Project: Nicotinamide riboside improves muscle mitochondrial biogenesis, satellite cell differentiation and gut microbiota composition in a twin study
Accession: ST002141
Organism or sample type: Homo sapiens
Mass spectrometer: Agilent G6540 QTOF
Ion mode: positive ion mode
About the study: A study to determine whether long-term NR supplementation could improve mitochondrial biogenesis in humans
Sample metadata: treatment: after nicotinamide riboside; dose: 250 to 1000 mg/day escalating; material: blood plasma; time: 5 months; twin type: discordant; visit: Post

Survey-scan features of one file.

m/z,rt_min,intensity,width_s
224.128,0.10,5.6e2,9
235.133,0.11,4.0e2,4
135.055,0.11,3.8e2,3
171.149,0.12,6.9e2,12
211.167,0.12,4.7e2,9
200.167,0.12,4.5e2,7
174.127,0.12,4.4e2,7
218.079,0.12,4.2e2,6
428.386,0.13,6.9e2,5
352.326,0.13,5.1e2,5
185.127,0.15,3.8e2,3
79.990,0.17,4.2e2,3
256.229,0.17,3.9e2,6
210.163,0.18,5.5e2,10
277.196,0.18,4.8e2,6
716.552,0.19,4.6e2,4
283.179,0.19,4.0e2,3
346.129,0.20,4.2e2,7
272.232,0.21,7.5e2,10
422.352,0.21,5.4e2,3
272.257,0.21,4.7e2,12
224.176,0.21,3.8e2,9
142.096,0.21,3.7e2,8
337.141,0.22,9.2e2,9
122.080,0.22,7.8e2,4
680.511,0.22,3.9e2,18
440.380,0.23,7.5e2,12
364.143,0.23,5.6e2,15
169.132,0.23,4.2e2,4
356.316,0.24,4.9e2,9
377.326,0.25,1.6e3,32
172.170,0.25,6.1e2,7
218.077,0.25,5.2e2,7
153.138,0.25,4.8e2,6
313.332,0.25,4.4e2,9
131.081,0.25,3.8e2,5
213.141,0.26,8.9e2,8
252.206,0.26,6.2e2,15
172.097,0.26,6.0e2,11
924.013,0.26,3.8e2,16
251.184,0.27,8.5e2,5
209.164,0.27,6.0e2,12
472.378,0.27,4.7e2,4
200.164,0.27,4.2e2,15
334.305,0.28,5.8e2,13
200.200,0.28,4.7e2,5
133.078,0.28,4.6e2,9
124.039,0.28,4.2e2,14
239.151,0.29,9.8e2,11
352.316,0.29,5.7e2,10
239.082,0.30,1.0e3,15
337.144,0.30,8.5e2,10
470.387,0.30,4.3e2,7
703.538,0.31,4.8e2,5
288.228,0.31,4.7e2,4
279.163,0.31,4.2e2,12
74.096,0.31,4.2e2,8
318.025,0.31,4.1e2,5
185.164,0.31,3.8e2,2
538.537,0.32,5.9e2,11
178.122,0.32,5.2e2,10
234.098,0.32,5.0e2,16
542.433,0.32,4.3e2,5
407.336,0.32,3.9e2,4
428.383,0.33,8.9e2,13
128.107,0.33,5.2e2,7
170.128,0.33,4.7e2,10
227.210,0.33,4.1e2,3
169.089,0.33,3.8e2,5
349.295,0.34,5.1e2,11
392.339,0.34,4.6e2,3
394.313,0.34,4.1e2,6
675.676,0.34,4.1e2,10
183.147,0.34,4.1e2,9
229.120,0.36,5.8e2,7
306.278,0.36,4.6e2,6
280.262,0.36,4.1e2,6
164.033,0.36,4.0e2,15
133.077,0.37,4.7e2,4
244.265,0.37,4.0e2,9
239.148,0.38,8.7e2,6
230.174,0.38,5.8e2,20
440.386,0.38,5.6e2,7
256.174,0.38,5.4e2,4
277.199,0.38,5.2e2,7
152.118,0.38,4.9e2,4
225.193,0.38,4.1e2,5
210.163,0.39,5.8e2,5
372.274,0.40,5.4e2,7
243.207,0.41,5.6e2,7
156.112,0.41,5.5e2,6
408.332,0.41,4.5e2,9
379.303,0.41,4.0e2,5
64.015,0.42,7.0e2,15
749.538,0.43,1.6e3,2
501.396,0.43,1.6e3,5
577.334,0.43,1.5e3,4
491.292,0.44,2.1e3,4
520.410,0.44,1.6e3,4
583.413,0.45,2.3e3,2
574.337,0.45,2.2e3,3
385.347,0.45,1.8e3,5
363.311,0.46,2.2e3,4
368.315,0.46,2.0e3,4
199.171,0.46,2.0e3,2
667.337,0.46,1.5e3,7
301.217,0.46,1.3e3,5
493.388,0.47,2.1e3,2
491.372,0.47,2.1e3,2
589.444,0.47,2.0e3,4
497.423,0.47,1.9e3,5
495.403,0.47,1.8e3,3
253.217,0.47,1.8e3,2
628.505,0.47,1.5e3,5
601.426,0.47,1.2e3,3
700.370,0.47,1.1e3,2
311.222,0.49,1.7e3,3
702.534,0.49,9.7e2,9
752.373,0.50,2.2e3,5
303.233,0.50,1.6e3,4
152.108,0.50,1.4e3,4
764.413,0.50,1.4e3,2
810.409,0.50,1.4e3,6
199.130,0.50,1.2e3,9
513.277,0.50,1.0e3,5
710.208,0.50,8.4e2,10
638.336,0.51,1.6e3,4
940.473,0.51,1.5e3,3
566.282,0.51,1.2e3,2
373.275,0.51,8.6e2,3
251.186,0.52,2.2e3,3
397.310,0.52,1.7e3,2
575.315,0.52,1.6e3,4
766.387,0.52,1.6e3,4
181.133,0.52,1.4e3,10
882.434,0.52,1.3e3,6
129.103,0.52,1.2e3,10
322.284,0.52,8.8e2,3
696.345,0.52,8.2e2,2
398.313,0.52,7.8e2,2
668.341,0.52,7.0e2,4
666.336,0.53,2.2e3,5
768.398,0.53,2.1e3,2
226.159,0.53,1.9e3,12
530.283,0.53,1.8e3,5
135.116,0.53,1.8e3,2
840.423,0.53,1.6e3,5
469.343,0.53,1.6e3,2
561.289,0.53,1.5e3,2
391.285,0.53,1.4e3,14
968.473,0.53,1.3e3,3
838.406,0.53,1.3e3,2
710.360,0.53,1.2e3,4
1070.535,0.53,1.1e3,3
361.197,0.53,1.0e3,2
709.351,0.53,7.6e2,2
152.070,0.54,2.1e3,2
796.396,0.54,2.0e3,4
449.326,0.54,1.9e3,2
898.463,0.54,1.8e3,4
884.443,0.54,1.7e3,5
970.482,0.54,1.5e3,2
896.447,0.54,1.4e3,3
826.412,0.54,1.2e3,4
1012.498,0.54,9.9e2,6
1186.586,0.54,9.8e2,4
510.256,0.54,9.6e2,4
240.196,0.54,9.4e2,4
825.415,0.54,9.4e2,3
182.118,0.54,9.0e2,9
760.390,0.54,8.5e2,2
585.476,0.54,6.2e2,10
926.459,0.55,2.0e3,5
336.321,0.55,1.9e3,7
1028.525,0.55,1.7e3,4
257.223,0.55,1.7e3,4
475.218,0.55,1.4e3,3
1014.509,0.55,1.4e3,5
1026.511,0.55,1.3e3,4
355.263,0.55,1.3e3,4
148.112,0.55,1.2e3,10
1330.661,0.55,1.1e3,2
143.117,0.55,1.1e3,12
239.083,0.55,1.1e3,5
1142.557,0.55,1.0e3,5
1098.534,0.55,9.7e2,2
863.429,0.55,7.7e2,3
956.471,0.55,7.6e2,7
234.222,0.55,6.5e2,8
1158.589,0.56,1.4e3,4
712.343,0.56,1.2e3,3
1056.524,0.56,1.0e3,5
1100.544,0.56,1.0e3,5
599.251,0.56,9.5e2,7
333.300,0.56,8.6e2,8
890.445,0.56,8.0e2,2
1156.575,0.56,7.8e2,4
337.145,0.56,6.9e2,7
738.359,0.56,6.6e2,5
345.244,0.57,2.0e3,4
383.199,0.57,1.9e3,2
162.128,0.57,1.4e3,11
146.117,0.57,1.4e3,2
138.092,0.57,1.2e3,8
309.222,0.57,1.1e3,3
559.450,0.57,9.5e2,6
565.567,0.57,7.7e2,10
409.371,0.57,6.6e2,8
1013.500,0.57,6.4e2,6
1274.635,0.57,6.0e2,3
212.143,0.58,1.9e3,13
125.071,0.58,1.2e3,3
243.288,0.58,1.0e3,12
1288.652,0.58,1.0e3,4
243.207,0.58,8.8e2,9
356.194,0.58,8.3e2,3
347.314,0.58,7.7e2,4
170.123,0.58,5.7e2,7
222.144,0.59,2.2e3,2
647.237,0.59,1.7e3,5
532.299,0.59,1.4e3,2
451.426,0.59,1.4e3,2
972.478,0.59,1.1e3,2
468.245,0.59,7.7e2,5
984.495,0.59,6.8e2,2
351.330,0.59,6.6e2,7
529.208,0.59,6.5e2,4
659.512,0.59,5.1e2,7
776.541,0.60,2.0e3,2
414.302,0.60,1.6e3,3
285.298,0.60,9.3e2,11
902.461,0.60,8.1e2,3
480.216,0.60,6.0e2,3
206.191,0.60,5.5e2,5
309.301,0.60,5.3e2,4
289.293,0.60,5.1e2,6
157.133,0.60,5.0e2,4
998.490,0.60,4.6e2,4
331.129,0.61,1.1e3,3
195.148,0.61,9.6e2,9
316.322,0.61,9.1e2,8
628.499,0.61,8.9e2,10
372.346,0.61,5.9e2,3
182.191,0.62,1.9e3,2
202.138,0.62,1.8e3,2
185.129,0.62,1.3e3,3
182.155,0.62,9.4e2,4
137.071,0.62,8.5e2,7
176.143,0.62,7.1e2,9
707.490,0.62,6.6e2,6
109.076,0.62,6.1e2,4
110.060,0.62,4.9e2,4
172.097,0.62,4.9e2,4
631.240,0.63,2.3e3,2
537.536,0.63,1.5e3,12
239.082,0.63,6.1e2,4
557.443,0.63,6.0e2,4
547.398,0.63,4.7e2,5
153.138,0.63,4.6e2,5
154.087,0.64,9.9e2,4
172.134,0.64,9.2e2,9
192.106,0.64,7.6e2,2
214.179,0.64,5.7e2,5
237.233,0.64,5.2e2,6
1065.538,0.64,5.2e2,4
422.348,0.64,5.0e2,4
1162.583,0.64,4.4e2,2
169.097,0.65,1.8e3,3
709.285,0.65,1.4e3,2
226.217,0.65,1.1e3,3
649.251,0.65,9.8e2,4
168.102,0.65,8.0e2,3
687.225,0.65,7.6e2,2
1535.162,0.67,2.1e3,2
828.609,0.69,1.9e3,4
166.063,0.70,1.4e3,4
496.341,0.70,8.4e2,4
1498.109,0.70,7.1e2,3
256.176,0.71,2.1e3,3
692.556,0.71,1.7e3,2
1511.106,0.71,1.5e3,5
422.329,0.71,1.5e3,2
690.543,0.71,1.4e3,4
1487.096,0.71,1.4e3,2
89.060,0.71,1.0e3,4
688.521,0.71,5.2e2,18
1482.093,0.73,2.1e3,2
797.532,0.73,2.0e3,7
826.598,0.73,1.5e3,3
738.542,0.73,1.2e3,4
583.254,0.73,9.8e2,2
196.169,0.73,8.1e2,5
133.085,0.73,8.0e2,9
312.161,0.73,4.7e2,7
802.598,0.74,1.9e3,4
728.556,0.74,1.8e3,4
409.371,0.74,6.9e2,2
181.134,0.74,4.6e2,2
1522.100,0.75,2.0e3,2
139.123,0.75,1.8e3,15
1549.120,0.75,1.1e3,2
816.607,0.75,1.0e3,4
828.551,0.75,6.8e2,9
137.070,0.75,6.5e2,13
821.527,0.75,6.4e2,10
817.595,0.75,5.6e2,4
826.660,0.75,4.2e2,4
700.527,0.76,1.9e3,3
821.612,0.76,1.7e3,6
584.473,0.76,1.2e3,41
300.290,0.76,1.2e3,4
1498.086,0.76,9.3e2,2
170.154,0.76,7.8e2,9
242.224,0.76,5.7e2,4
703.537,0.76,5.1e2,3
823.547,0.76,5.1e2,7
601.466,0.76,4.8e2,3
157.133,0.76,3.7e2,4
822.628,0.77,1.9e3,4
738.508,0.77,1.4e3,2
749.544,0.77,1.3e3,4
430.334,0.77,1.0e3,4
826.589,0.77,5.6e2,4
372.274,0.77,5.0e2,15
192.139,0.78,1.8e3,6
664.457,0.78,1.3e3,18
139.050,0.78,9.6e2,4
364.342,0.79,1.7e3,20
515.413,0.79,1.7e3,13
341.253,0.79,1.5e3,3
164.075,0.79,8.3e2,4
316.321,0.79,6.7e2,4
239.081,0.79,5.8e2,4
243.206,0.79,5.6e2,10
532.439,0.80,1.7e3,12
332.261,0.80,1.1e3,3
176.142,0.80,6.7e2,3
195.185,0.80,6.3e2,11
844.524,0.80,6.3e2,6
272.258,0.80,6.1e2,11
229.200,0.80,5.6e2,4
257.224,0.81,7.1e2,18
251.184,0.81,4.0e2,6
364.141,0.81,3.8e2,6
584.262,0.82,7.6e2,16
110.060,0.82,6.8e2,3
257.176,0.82,6.2e2,4
242.221,0.82,6.1e2,4
237.231,0.82,5.7e2,6
585.475,0.82,4.8e2,3
633.256,0.83,2.0e3,6
336.319,0.83,1.4e3,16
86.060,0.83,1.3e3,2
207.077,0.83,1.3e3,2
227.173,0.83,1.2e3,4
146.061,0.83,1.1e3,3
282.279,0.83,1.0e3,7
128.071,0.83,9.3e2,3
469.393,0.83,8.5e2,8
716.348,0.83,7.4e2,2
430.296,0.83,7.3e2,2
229.197,0.83,7.0e2,13
90.935,0.83,4.6e2,7
154.123,0.83,4.3e2,5
157.170,0.83,4.0e2,6
682.364,0.84,1.4e3,5
322.286,0.84,7.4e2,15
386.289,0.84,7.4e2,3
162.127,0.84,5.9e2,7
710.207,0.84,5.6e2,16
288.291,0.85,2.1e3,11
490.356,0.85,1.0e3,3
425.367,0.85,9.5e2,12
199.129,0.85,8.5e2,7
319.129,0.85,6.8e2,7
365.347,0.85,5.5e2,6
280.240,0.85,4.2e2,9
347.317,0.85,4.1e2,12
172.134,0.86,2.3e3,3
409.370,0.86,7.9e2,21
249.133,0.86,7.0e2,2
131.163,0.86,6.0e2,4
182.155,0.86,6.0e2,3
210.161,0.86,5.8e2,18
59.060,0.86,4.9e2,4
224.127,0.86,4.0e2,4
116.071,0.87,1.8e3,4
1358.825,0.87,1.5e3,3
1384.837,0.87,6.2e2,2
717.538,0.87,5.7e2,4
138.092,0.88,1.9e3,3
102.091,0.88,1.1e3,3
195.148,0.88,8.2e2,9
516.415,0.88,7.1e2,12
294.251,0.88,4.5e2,9
440.383,0.88,4.5e2,11
435.235,0.89,2.1e3,5
299.139,0.89,1.8e3,4
311.314,0.89,1.1e3,37
169.132,0.89,6.2e2,4
